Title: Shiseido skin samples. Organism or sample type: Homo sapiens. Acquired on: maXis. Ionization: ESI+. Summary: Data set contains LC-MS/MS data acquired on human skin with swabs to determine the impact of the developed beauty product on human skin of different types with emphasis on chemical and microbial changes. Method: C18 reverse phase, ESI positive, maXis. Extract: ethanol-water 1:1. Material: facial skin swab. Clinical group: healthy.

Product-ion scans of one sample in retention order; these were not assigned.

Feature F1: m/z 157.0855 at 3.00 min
<peak_mz>126.0487 157.0848</peak_mz>
<RelativeIntensity>0.05 1.00</RelativeIntensity>

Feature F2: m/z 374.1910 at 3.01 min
<peak_mz>126.0558 133.0844 166.1039 189.0438 193.1311 201.0447 233.0692 234.0468 237.1311 240.0900 247.0898 263.1059 269.0815 277.0946 281.0987 299.9698 304.9142 305.0934 305.1592 305.8037 318.0466 319.1906 323.1519 330.9240 336.9529 341.2383 343.6727 348.6683 351.1297 351.1827 366.2030 370.8105 372.1725 374.1886</peak_mz>
<RelativeIntensity>0.28 0.33 0.19 0.16 0.14 0.25 0.17 0.17 0.22 0.20 0.20 0.20 0.20 0.15 0.15 0.28 0.29 0.03 0.12 0.05 0.17 0.15 0.23 0.18 0.13 0.23 0.25 0.18 0.22 0.17 0.45 0.15 0.16 1.00</RelativeIntensity>

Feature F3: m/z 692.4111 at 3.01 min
<peak_mz>89.0584 131.0681 133.0874 197.0828 241.1549 249.9958 283.1834 285.1331 287.1523 348.1613 367.0490 388.9493 424.8275 428.8451 465.8238 480.1216 480.2917 483.4296 485.0175 528.9500 555.8683 576.1157 584.9557 587.3215 613.3521 618.7170 622.0927 635.3944 647.1061 653.3707 675.3677 676.3803 677.3925 688.7266 689.3665 692.4029</peak_mz>
<RelativeIntensity>0.13 0.09 0.21 0.07 0.15 0.08 0.11 0.11 0.14 0.13 0.08 0.08 0.09 0.08 0.16 0.07 0.13 0.13 0.08 0.08 0.12 0.08 0.15 0.07 0.08 0.08 0.09 0.09 0.09 0.08 0.29 0.12 0.09 0.14 0.13 1.00</RelativeIntensity>

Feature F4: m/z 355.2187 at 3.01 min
<peak_mz>99.0541 133.0852 151.1004 159.0694 170.1186 174.0749 177.1085 184.1699 216.0852 216.1201 218.0990 219.1136 223.0619 223.1053 233.0832 243.8594 245.0695 250.9426 256.8882 261.0439 265.0831 290.8420 299.8450 299.9054 305.1524 308.9065 310.2516 310.9145 311.1878 326.9305 331.2325 335.1502 338.9831 339.2384 341.1480 353.1775</peak_mz>
<RelativeIntensity>0.32 1.00 0.31 0.42 0.36 0.38 0.25 0.60 0.20 0.13 0.22 0.26 0.30 0.30 0.30 0.30 0.21 0.19 0.31 0.19 0.29 0.20 0.31 0.45 0.19 0.19 0.15 0.18 0.21 0.42 0.15 0.42 0.30 0.22 0.46 0.16</RelativeIntensity>

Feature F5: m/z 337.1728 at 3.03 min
<peak_mz>89.0601 133.0856 144.0756 166.0926 173.0757 175.0975 177.1130 188.1029 189.0454 195.1252 207.0543 210.1148 217.1055 218.1033 219.0748 227.1104 232.1301 233.0688 240.1110 241.1344 243.8662 251.0777 254.1413 262.1271 277.0948 283.1697 293.1465 307.1769 315.1585 315.6630 318.2043 321.1252 327.2122 329.1889 329.6892 337.1699</peak_mz>
<RelativeIntensity>0.12 0.13 0.03 0.05 0.01 0.01 0.07 0.05 0.05 0.01 0.03 0.03 0.02 0.03 0.01 0.01 0.02 0.07 0.02 0.01 0.01 0.03 0.02 0.01 0.03 0.02 0.01 0.01 0.12 0.01 0.02 0.03 0.01 0.11 0.02 1.00</RelativeIntensity>

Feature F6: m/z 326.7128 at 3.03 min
<peak_mz>87.0461 89.0594 107.0723 115.0747 133.0852 134.0870 135.0922 136.0918 155.0996 164.1001 177.1150 178.1189 179.1307 180.1256 195.1255 210.1134 219.2125 221.1386 222.0701 239.1474 259.0842 261.8753 274.1783 283.1697 297.0912 305.1452 307.1674 309.2127 315.1113 318.2047 319.1900 321.8553 325.1733</peak_mz>
<RelativeIntensity>0.12 0.94 0.13 0.13 1.00 0.13 0.16 0.12 0.18 0.14 0.78 0.08 0.14 0.15 0.12 0.10 0.11 0.15 0.14 0.25 0.15 0.11 0.21 0.47 0.17 0.16 0.13 0.11 0.11 0.35 0.13 0.07 0.09</RelativeIntensity>

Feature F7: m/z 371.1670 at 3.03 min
<peak_mz>103.0754 119.0008 166.0840 171.0277 173.0808 189.0392 192.9966 207.0555 215.0298 233.0730 240.1089 251.0894 252.0824 254.9123 259.0885 277.0951 284.1412 303.1101 304.0774 315.1590 320.9045 323.1333 331.3955 337.6703 339.1666 340.1888 340.8743 347.1298 348.1600 348.6644 349.1653 352.2543 354.2118 361.2020 365.1520 367.1511</peak_mz>
<RelativeIntensity>0.06 0.05 0.06 0.05 0.05 0.05 0.06 0.04 0.05 0.16 0.05 0.09 0.05 0.05 0.06 0.19 0.05 0.06 0.04 0.06 0.08 0.04 0.05 0.06 0.04 0.08 0.04 0.04 1.00 0.29 0.08 0.06 0.04 0.06 0.06 0.04</RelativeIntensity>

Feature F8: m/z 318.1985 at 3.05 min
<peak_mz>89.0621 102.0691 133.0860 134.0892 157.0800 164.1076 170.9988 177.1098 195.1208 195.9048 221.1434 231.0835 234.2645 237.1239 240.0823 241.0417 244.9191 245.0362 268.8838 271.1916 276.9421 288.0483 291.8972 296.9044 301.0672 301.1878 314.8397</peak_mz>
<RelativeIntensity>1.00 0.39 0.69 0.22 0.24 0.32 0.23 0.29 0.26 0.15 0.18 0.32 0.08 0.11 0.26 0.29 0.06 0.18 0.24 0.08 0.20 0.15 0.16 0.20 0.33 0.16 0.24</RelativeIntensity>

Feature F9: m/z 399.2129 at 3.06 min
<peak_mz>133.0848 135.0069 171.0530 177.1085 193.0792 204.8888 233.0662 251.0403 264.3215 277.0944 302.9043 321.1947 328.9099 337.0980 342.8688 354.8375 356.9096 365.1583 368.8629 371.2233 379.9414 386.8876 388.7218 396.7142 397.1878 397.7065 399.2136</peak_mz>
<RelativeIntensity>0.08 0.08 0.09 0.09 0.14 0.13 0.06 0.06 0.12 0.07 0.08 0.08 0.06 0.13 0.08 0.12 0.10 0.09 0.08 0.07 0.09 0.08 0.12 0.28 0.07 0.08 1.00</RelativeIntensity>

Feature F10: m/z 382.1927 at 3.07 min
<peak_mz>89.0565 153.0581 173.1507 174.0356 175.0589 196.0656 203.1115 219.1210 229.0579 236.9500 255.0760 261.1325 265.1005 267.9149 273.3287 280.8586 305.1565 323.0985 324.1831 330.1594 333.4109 341.3516 347.1704 347.8899 349.1800 353.3660 358.1681 361.1486 364.2274 365.9221 372.2298 373.1619 379.6808 380.1844 380.2481 382.1901</peak_mz>
<RelativeIntensity>0.06 0.04 0.04 0.07 0.05 0.06 0.06 0.07 0.07 0.04 0.06 0.04 0.05 0.07 0.04 0.03 0.06 0.06 0.06 0.04 0.06 0.05 0.04 0.05 0.07 0.03 0.05 0.05 0.05 0.03 0.07 0.03 0.06 0.05 0.03 1.00</RelativeIntensity>

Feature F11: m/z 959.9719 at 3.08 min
<peak_mz>277.0966 376.8932 380.1461 399.8304 439.4067 516.9761 601.9793 631.5323 632.0500 662.8486 690.7606 726.7220 782.2312 782.9929 791.7532 798.9970 811.8121 818.9794 860.6736 863.2072 876.5215 923.0112 939.0944 947.8456 955.3605 957.5310 957.9755 958.0160 959.9686</peak_mz>
<RelativeIntensity>0.31 0.18 0.21 0.04 0.08 0.16 0.11 0.08 0.04 0.05 0.27 0.33 0.08 0.19 0.29 0.36 0.26 0.12 0.34 0.23 0.10 0.12 0.23 0.12 0.15 0.15 0.13 0.30 1.00</RelativeIntensity>

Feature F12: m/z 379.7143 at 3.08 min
<peak_mz>89.0583 133.0901 219.0190 219.1221 251.0721 259.1296 285.1045 287.1121 293.0353 301.1114 303.1445 307.1305 310.0920 312.8273 312.8737 314.1985 324.0721 334.8604 342.2399 347.1740 349.1737 349.2696 362.1820 362.6916 367.1122 371.1962 371.6989 377.1769</peak_mz>
<RelativeIntensity>0.36 1.00 0.43 0.34 0.33 0.63 0.11 0.22 0.32 0.08 0.14 0.47 0.92 0.33 0.58 0.21 0.29 0.56 0.24 0.24 0.19 0.54 0.26 0.51 0.32 0.66 0.32 0.25</RelativeIntensity>

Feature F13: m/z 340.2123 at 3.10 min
<peak_mz>89.0604 89.0844 90.0633 91.0533 95.0497 97.0642 102.0673 107.0679 115.0728 124.0828 133.0859 134.0892 135.1010 146.0958 151.1026 155.0990 157.0848 177.1136 178.1201 178.1654 195.1232 199.1214 219.8610 221.1412 239.1431 241.9394 265.1630 282.1582 283.1728 305.0398 309.1963 311.9680 327.2025 328.1998 338.1083 340.2096</peak_mz>
<RelativeIntensity>0.65 0.03 0.07 0.02 0.03 0.03 0.12 0.04 0.03 0.04 1.00 0.05 0.02 0.06 0.03 0.07 0.02 0.37 0.03 0.03 0.03 0.09 0.03 0.06 0.04 0.03 0.10 0.03 0.06 0.03 0.03 0.03 0.07 0.03 0.04 0.02</RelativeIntensity>

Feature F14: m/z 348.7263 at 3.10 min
<peak_mz>87.0302 89.0598 89.0851 107.0879 131.0718 133.0865 155.1012 169.1221 175.1934 177.1137 188.1049 206.0833 221.1388 233.0753 243.1487 254.8992 260.1128 262.9239 265.1641 272.8810 282.9086 283.1725 294.0337 295.1253 305.1664 314.1947 326.1388 328.2302 331.1761 331.8922 340.2118 340.3917 340.7140 347.1657 347.2223</peak_mz>
<RelativeIntensity>0.04 0.73 0.05 0.06 0.07 1.00 0.09 0.07 0.06 0.40 0.22 0.05 0.13 0.05 0.21 0.06 0.07 0.07 0.07 0.05 0.08 0.21 0.06 0.05 0.04 0.07 0.06 0.06 0.06 0.05 0.04 0.05 0.08 0.06 0.06</RelativeIntensity>

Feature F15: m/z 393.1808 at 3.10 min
<peak_mz>113.1323 187.0320 207.0502 211.0894 225.0567 227.1863 233.0687 251.0852 259.0921 262.1206 271.1248 273.1436 277.0974 278.1000 305.1597 326.1511 326.1772 332.8505 338.8058 347.0367 348.1576 350.2316 359.6845 360.1936 362.1965 370.1740 370.6755 371.1740 373.1992 375.1999 378.2513 391.2079</peak_mz>
<RelativeIntensity>0.09 0.07 0.23 0.06 0.07 0.08 0.22 0.21 0.06 0.11 0.12 0.10 0.15 0.09 0.07 0.06 0.10 0.08 0.06 0.07 0.09 0.07 0.28 0.11 0.10 1.00 0.44 0.21 0.07 0.06 0.09 0.10</RelativeIntensity>

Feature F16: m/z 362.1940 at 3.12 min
<peak_mz>89.0567 133.0842 145.0808 219.1518 221.1314 226.9798 233.1102 263.0869 265.0735 266.1642 277.8174 291.0032 291.0744 315.1149 316.9801 336.0049 345.0164 346.1876 350.1218 358.9242 359.6814 360.1895 360.6679 362.1944</peak_mz>
<RelativeIntensity>0.13 0.11 0.07 0.04 0.04 0.06 0.05 0.12 0.05 0.03 0.03 0.04 0.04 0.10 0.05 0.04 0.05 0.07 0.04 0.03 0.12 0.07 0.04 1.00</RelativeIntensity>

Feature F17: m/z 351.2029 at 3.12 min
<peak_mz>89.0589 89.0730 128.1028 133.0893 139.0501 165.0945 177.1138 188.1054 199.8259 217.1059 260.0897 261.8899 274.1165 283.1783 287.1493 288.1563 308.9044 309.2039 311.9434 329.7598 331.2229 333.2115 349.2181</peak_mz>
<RelativeIntensity>0.50 0.43 0.42 0.90 0.30 0.32 0.67 1.00 0.09 0.36 0.49 0.53 0.52 0.25 0.33 0.29 0.30 0.44 0.29 0.34 0.46 0.49 0.25</RelativeIntensity>

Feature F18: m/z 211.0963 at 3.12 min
<peak_mz>93.0691 105.0337 138.0986 151.1178 194.1479</peak_mz>
<RelativeIntensity>0.92 1.00 0.81 0.18 0.65</RelativeIntensity>

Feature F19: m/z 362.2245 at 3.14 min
<peak_mz>80.0538 87.0448 89.0598 90.0632 107.0721 111.0719 124.0825 131.0691 133.0865 133.1129 134.0881 146.0949 155.1001 164.1036 177.1134 178.1127 195.1232 199.1269 219.1185 221.1363 222.1432 239.1469 243.1547 265.1684 283.1747 285.1808 327.2042 351.2066</peak_mz>
<RelativeIntensity>0.03 0.05 0.85 0.04 0.04 0.05 0.05 0.07 1.00 0.02 0.03 0.04 0.10 0.03 0.55 0.06 0.03 0.07 0.03 0.10 0.04 0.06 0.03 0.05 0.19 0.02 0.05 0.02</RelativeIntensity>

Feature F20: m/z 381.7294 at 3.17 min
<peak_mz>89.0610 124.0978 133.0865 134.0876 144.0784 166.0919 177.1124 184.0704 188.1051 189.0420 196.0868 210.1154 221.1413 232.1318 233.0691 239.1456 251.0861 254.1446 265.1656 271.1265 277.0957 283.1738 284.1499 287.1467 321.1265 328.0217 359.1841 373.2155 373.7172 374.2173 375.2028</peak_mz>
<RelativeIntensity>0.50 0.07 1.00 0.11 0.08 0.28 0.40 0.08 0.29 0.15 0.12 0.11 0.17 0.25 0.21 0.14 0.08 0.12 0.11 0.10 0.10 0.08 0.08 0.10 0.10 0.07 0.27 0.75 0.13 0.11 0.08</RelativeIntensity>

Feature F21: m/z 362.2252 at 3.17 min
<peak_mz>88.0457 89.0606 90.0627 102.0680 107.0699 117.0911 124.0806 131.0675 133.0864 134.0905 137.0622 146.0926 151.0998 155.0983 167.0724 176.0996 177.1125 178.1147 193.1078 206.0169 206.0889 220.1341 221.1369 222.1951 239.1474 257.0344 263.1452 283.1753 292.0245 314.9711 327.2017 340.2164 341.7064 354.2168 357.2450 360.1740</peak_mz>
<RelativeIntensity>0.05 0.41 0.06 0.05 0.04 0.03 0.08 0.03 1.00 0.07 0.03 0.07 0.07 0.15 0.10 0.04 0.58 0.10 0.04 0.04 0.05 0.03 0.07 0.03 0.11 0.03 0.03 0.10 0.03 0.05 0.11 0.03 0.04 0.03 0.03 0.03</RelativeIntensity>

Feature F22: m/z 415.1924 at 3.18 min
<peak_mz>99.0569 133.0821 173.0801 174.0518 177.1160 181.0373 189.0423 201.1094 203.0567 225.0605 246.1019 251.0801 261.1244 261.1524 263.1136 277.0956 303.1166 305.1418 318.1699 322.1265 330.0437 365.9296 369.3800 370.1753 377.8854 378.8791 379.0124 381.1967 391.6814 392.1835 392.6896 394.1955 399.8393 408.8515 412.9950 413.2652</peak_mz>
<RelativeIntensity>0.13 0.21 0.14 0.22 0.29 0.19 0.18 0.17 0.12 0.15 0.14 0.16 0.17 0.15 0.17 0.15 0.16 0.14 0.19 0.12 0.15 0.19 0.13 0.14 0.13 0.15 0.22 0.21 0.17 1.00 0.33 0.12 0.17 0.19 0.13 0.19</RelativeIntensity>

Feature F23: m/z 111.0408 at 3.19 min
<peak_mz>81.5210 87.0035 88.0261 90.5241 91.2659 99.2531 99.5308 99.6116 108.5361</peak_mz>
<RelativeIntensity>0.16 0.14 0.15 0.28 0.16 0.04 1.00 0.04 0.03</RelativeIntensity>

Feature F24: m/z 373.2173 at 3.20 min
<peak_mz>89.0572 191.1060 221.1342 251.0928 257.7970 291.9665 302.8519 311.0832 326.8620 327.1188 329.1042 330.0776 339.2329 354.8850 355.2195 357.2418 360.1742 371.0379 371.2426 373.2174</peak_mz>
<RelativeIntensity>0.10 0.25 0.27 0.23 0.32 0.31 0.30 0.22 0.38 0.22 0.30 0.46 0.30 0.22 0.17 0.31 0.26 0.13 0.32 1.00</RelativeIntensity>

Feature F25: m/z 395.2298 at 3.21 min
<peak_mz>89.0606 90.0634 91.0737 107.0723 117.0923 124.0781 133.0867 134.0898 144.0781 166.0904 175.0981 177.1127 178.1159 188.1045 199.1250 210.1164 221.1398 232.1288 239.1494 243.1515 254.1414 265.1638 283.1760 284.1810 327.2055 328.2064 351.2006 375.1981 384.2372 384.7330 391.1945 395.2256</peak_mz>
<RelativeIntensity>1.00 0.09 0.02 0.04 0.02 0.04 0.97 0.14 0.10 0.20 0.07 0.45 0.06 0.17 0.05 0.23 0.19 0.17 0.07 0.04 0.06 0.04 0.18 0.03 0.03 0.04 0.03 0.02 0.06 0.03 0.03 0.12</RelativeIntensity>

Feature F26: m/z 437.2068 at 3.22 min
<peak_mz>89.0583 133.0852 145.0209 163.0262 189.0423 206.9798 207.0551 218.0994 225.0695 233.0647 251.0828 277.0981 284.1445 303.1077 305.1562 316.8860 338.8984 348.6630 365.1432 381.1962 392.1827 403.2085 403.7126 404.2194 405.7177 406.2145 412.1326 414.1998 414.3912 414.7064 415.2023 415.6981 416.2089 417.6748 435.2838</peak_mz>
<RelativeIntensity>0.03 0.15 0.05 0.05 0.10 0.04 0.09 0.05 0.04 0.17 0.20 0.12 0.04 0.05 0.04 0.03 0.04 0.04 0.05 0.04 0.10 0.40 0.22 0.07 0.04 0.06 0.06 1.00 0.04 0.21 0.14 0.06 0.04 0.04 0.04</RelativeIntensity>

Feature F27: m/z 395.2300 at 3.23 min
<peak_mz>89.0601 90.0641 102.0675 107.0723 133.0856 134.0918 138.0623 155.0976 166.0903 177.1126 178.1145 179.1104 188.1057 195.1182 209.1306 210.1152 221.1591 232.1315 235.0716 239.1495 243.1469 258.1507 261.1277 262.8608 278.8695 303.1432 307.8804 323.8929 326.8993 331.1676 343.1504 354.2443 362.7166 364.9227 376.9265 385.0861</peak_mz>
<RelativeIntensity>1.00 0.10 0.14 0.10 0.63 0.16 0.11 0.08 0.11 0.73 0.10 0.09 0.11 0.09 0.12 0.38 0.08 0.25 0.11 0.08 0.08 0.08 0.15 0.12 0.08 0.12 0.14 0.08 0.10 0.11 0.09 0.09 0.08 0.11 0.09 0.11</RelativeIntensity>

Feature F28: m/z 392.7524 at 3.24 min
<peak_mz>89.0621 91.0735 119.0858 133.0844 133.1203 134.0936 149.0216 150.0308 167.0378 175.1062 187.0683 215.0851 221.1400 245.1811 251.0789 265.1057 268.0484 283.1856 292.0950 311.1571 316.3498 327.2118 332.0217 333.2155 338.8891 345.1555 350.9619 352.8408 363.0787 371.1981 374.1776 376.1995 390.2637 391.0776</peak_mz>
<RelativeIntensity>0.97 0.36 0.16 0.89 0.31 0.68 1.00 0.42 0.43 0.34 0.32 0.35 0.32 0.43 0.21 0.36 0.29 0.25 0.28 0.27 0.16 0.39 0.40 0.20 0.20 0.21 0.46 0.17 0.24 0.27 0.37 0.27 0.30 0.31</RelativeIntensity>

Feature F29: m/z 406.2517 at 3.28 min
<peak_mz>89.0608 89.0810 102.0678 107.0712 124.0801 131.0683 132.0761 133.0857 134.0936 146.0917 151.0968 175.0887 177.1138 178.1133 206.9206 223.1499 239.1523 247.1356 260.1082 281.8467 283.1768 302.1373 306.1726 313.0655 325.0631 326.8755 327.2008 328.2003 332.0247 332.8664 338.9039 362.2231 370.1955 386.2135 400.2558 406.2460</peak_mz>
<RelativeIntensity>0.90 0.10 0.14 0.15 0.07 0.18 0.08 1.00 0.15 0.10 0.06 0.06 0.50 0.21 0.07 0.06 0.08 0.06 0.07 0.07 0.17 0.06 0.08 0.08 0.06 0.07 0.15 0.09 0.06 0.07 0.06 0.08 0.09 0.07 0.07 0.14</RelativeIntensity>

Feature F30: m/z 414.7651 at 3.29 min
<peak_mz>89.0602 103.0455 103.0751 107.0709 129.0518 133.0859 160.0559 166.0916 175.0974 177.1127 179.1133 183.0310 188.1059 195.1236 199.1313 210.1239 221.1383 239.1493 243.1516 254.1430 265.1800 266.1620 283.1751 309.1898 311.9988 312.9852 317.7043 327.1776 355.2265 371.2244 371.8353 383.2372 391.2073 396.8760 406.2535</peak_mz>
<RelativeIntensity>0.52 0.06 0.05 0.05 0.06 1.00 0.06 0.11 0.07 0.47 0.05 0.05 0.11 0.14 0.06 0.07 0.18 0.09 0.14 0.11 0.04 0.06 0.10 0.12 0.06 0.05 0.05 0.06 0.05 0.12 0.06 0.05 0.06 0.07 0.10</RelativeIntensity>

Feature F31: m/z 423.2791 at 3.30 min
<peak_mz>89.0466 133.0811 137.0479 177.1120 197.1101 219.0150 221.1458 254.1343 256.9420 271.1249 272.1807 283.1771 298.1359 316.1506 318.9093 319.1540 326.2245 327.2084 333.3979 357.1000 363.8479 365.1576 371.2238 377.8541 386.8852 387.1755 398.1732 403.2255 406.1980 406.2465 408.2516 414.7617 417.2405 421.2115</peak_mz>
<RelativeIntensity>0.59 0.79 0.54 0.53 0.66 0.38 0.47 0.62 0.47 0.68 0.53 0.28 0.42 0.51 0.34 0.68 0.48 0.47 0.38 0.37 0.48 0.56 0.31 0.40 0.37 0.40 0.35 0.55 0.38 0.61 0.58 0.59 1.00 0.31</RelativeIntensity>

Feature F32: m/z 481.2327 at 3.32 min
<peak_mz>189.0411 207.0569 218.0979 225.0661 233.0699 240.1133 251.0818 262.1271 277.0938 295.1186 303.1107 306.1409 321.1223 322.1292 370.1698 392.1819 393.2014 414.2043 414.6953 425.2239 436.2113 436.7095 447.2359 447.2854 447.3116 447.7402 448.2420 448.7338 450.2470 450.7473 458.2279 458.7297 459.2323 459.7321 460.2250 464.8753</peak_mz>
<RelativeIntensity>0.15 0.18 0.03 0.03 0.18 0.03 0.24 0.04 0.13 0.03 0.03 0.03 0.09 0.02 0.03 0.05 0.03 0.09 0.03 0.03 0.12 0.04 0.26 0.03 0.02 0.29 0.09 0.03 0.10 0.08 1.00 0.28 0.13 0.05 0.03 0.04</RelativeIntensity>

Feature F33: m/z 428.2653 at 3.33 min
<peak_mz>80.0747 87.0660 89.0838 102.0940 107.1015 115.1057 117.1230 124.1148 131.1050 133.1219 134.1278 142.1357 147.1364 151.1350 155.1425 157.1250 159.1483 164.1478 175.1384 177.1604 178.1612 179.1744 186.1636 195.1833 199.1768 219.1897 221.1985 239.2119 243.2176 265.2297 283.2509 327.2913 329.0131 353.3195 379.9856 397.3468</peak_mz>
<RelativeIntensity>0.04 0.07 0.83 0.05 0.06 0.03 0.04 0.13 0.11 1.00 0.14 0.03 0.04 0.04 0.22 0.03 0.05 0.12 0.05 0.83 0.09 0.03 0.04 0.06 0.11 0.05 0.27 0.08 0.08 0.06 0.08 0.04 0.03 0.04 0.04 0.03</RelativeIntensity>

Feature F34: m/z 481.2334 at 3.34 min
<peak_mz>89.0845 99.0686 111.0710 131.1062 177.1598 221.1952 222.1977 225.1256 226.1471 228.2038 233.1449 252.1596 292.9842 298.2597 348.9276 356.9142 385.9398 387.9012 409.2381 410.9508 435.3401 438.8221 447.3544 447.8629 448.0018 448.3719 450.8588 458.3495 458.8451 459.3340 459.3993 462.8792 463.3676 472.3801 473.8790 479.3480</peak_mz>
<RelativeIntensity>0.26 0.26 0.63 0.26 0.57 0.48 0.40 0.33 0.36 0.27 0.32 0.26 0.28 0.33 0.26 0.25 0.28 0.32 0.28 0.29 0.34 0.25 0.62 1.00 0.29 0.32 0.33 0.89 0.49 0.30 0.32 0.37 0.44 0.94 0.34 0.31</RelativeIntensity>

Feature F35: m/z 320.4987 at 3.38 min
<peak_mz>89.0577 102.0920 133.0885 138.0427 175.0331 189.0452 196.0905 208.0363 216.9830 223.9487 233.0646 234.0663 240.1170 259.0798 261.1267 262.0340 262.1250 271.1284 277.0945 295.9409 301.0705 303.1880 305.0013 309.1149 313.0155 314.9969</peak_mz>
<RelativeIntensity>0.83 0.25 0.26 0.36 0.36 0.29 0.59 0.17 0.26 0.41 0.42 0.37 1.00 0.27 0.10 0.13 0.16 0.23 0.59 0.62 0.62 0.44 0.44 0.33 0.43 0.25</RelativeIntensity>

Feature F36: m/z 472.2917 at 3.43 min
<peak_mz>87.0456 89.0598 90.0644 102.0693 107.0712 111.0701 117.0908 124.0812 131.0712 133.0871 134.0845 135.0967 144.0807 155.1007 161.1211 164.1047 167.0767 168.1091 175.0995 177.1131 179.1291 219.1192 221.1394 223.1462 239.1434 265.1673 283.1732 327.1969 328.2042 369.8819 394.2104 397.2423 404.2101 443.8016 450.4870 460.2863</peak_mz>
<RelativeIntensity>0.05 0.52 0.05 0.06 0.03 0.03 0.05 0.04 0.03 1.00 0.04 0.03 0.04 0.09 0.05 0.03 0.02 0.04 0.05 0.71 0.03 0.05 0.26 0.03 0.06 0.07 0.12 0.06 0.04 0.02 0.03 0.04 0.02 0.03 0.03 0.03</RelativeIntensity>

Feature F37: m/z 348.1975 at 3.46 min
<peak_mz>89.0612 133.0850 137.0648 152.0620 152.0809 155.1024 161.0615 174.0750 175.0867 177.1166 189.0470 196.0855 207.0532 219.1112 227.1091 233.0676 251.0826 262.1215 277.1005 284.1441 321.1240 342.8474</peak_mz>
<RelativeIntensity>0.77 0.48 0.28 0.23 0.22 0.24 0.37 0.42 0.22 0.30 0.58 0.62 0.47 0.22 0.27 1.00 0.55 0.35 0.45 0.39 0.47 0.23</RelativeIntensity>

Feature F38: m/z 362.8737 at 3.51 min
<peak_mz>89.0584 90.0653 102.0718 133.0864 136.9211 174.0731 177.1143 189.0415 196.0986 207.0556 218.1040 219.0984 221.1412 227.1110 233.0761 239.1474 251.0802 259.0910 262.1174 262.1363 277.0978 283.1729 297.9048 306.1650 310.1995 328.1600</peak_mz>
<RelativeIntensity>0.60 0.06 0.09 1.00 0.07 0.17 0.56 0.12 0.08 0.07 0.07 0.07 0.32 0.09 0.25 0.07 0.20 0.16 0.09 0.11 0.11 0.16 0.08 0.07 0.07 0.10</RelativeIntensity>

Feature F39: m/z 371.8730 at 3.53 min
<peak_mz>89.0602 133.0867 134.0897 166.0899 174.0719 177.1128 178.1163 188.1018 189.0403 196.0860 218.0999 221.1381 233.0705 251.0795 262.1298 263.1087 271.1344 277.0967 283.1743 305.1505 306.1486 321.1257 327.2006 328.1608 337.1735 358.1700 365.1526</peak_mz>
<RelativeIntensity>0.91 1.00 0.14 0.22 0.53 0.58 0.15 0.18 0.14 0.18 0.16 0.22 0.28 0.14 0.12 0.21 0.12 0.32 0.36 0.14 0.15 0.29 0.13 0.12 0.14 0.12 0.13</RelativeIntensity>

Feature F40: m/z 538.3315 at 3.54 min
<peak_mz>87.0446 89.0598 102.0678 107.0724 111.0746 124.0793 131.0730 133.0864 134.0913 175.0985 177.1127 178.1186 179.1203 190.1231 195.1201 199.1264 219.1231 220.1289 221.1382 223.1537 237.1296 239.1508 243.1520 265.1682 267.1759 283.1731 287.2017 309.1950 327.2028 328.2106 353.2233 371.2268 442.2898 485.3119 503.3041 527.3077</peak_mz>
<RelativeIntensity>0.03 0.34 0.05 0.04 0.05 0.02 0.04 1.00 0.02 0.08 0.82 0.06 0.04 0.03 0.03 0.14 0.04 0.02 0.23 0.03 0.02 0.05 0.10 0.12 0.02 0.09 0.02 0.07 0.11 0.03 0.03 0.04 0.02 0.02 0.03 0.02</RelativeIntensity>
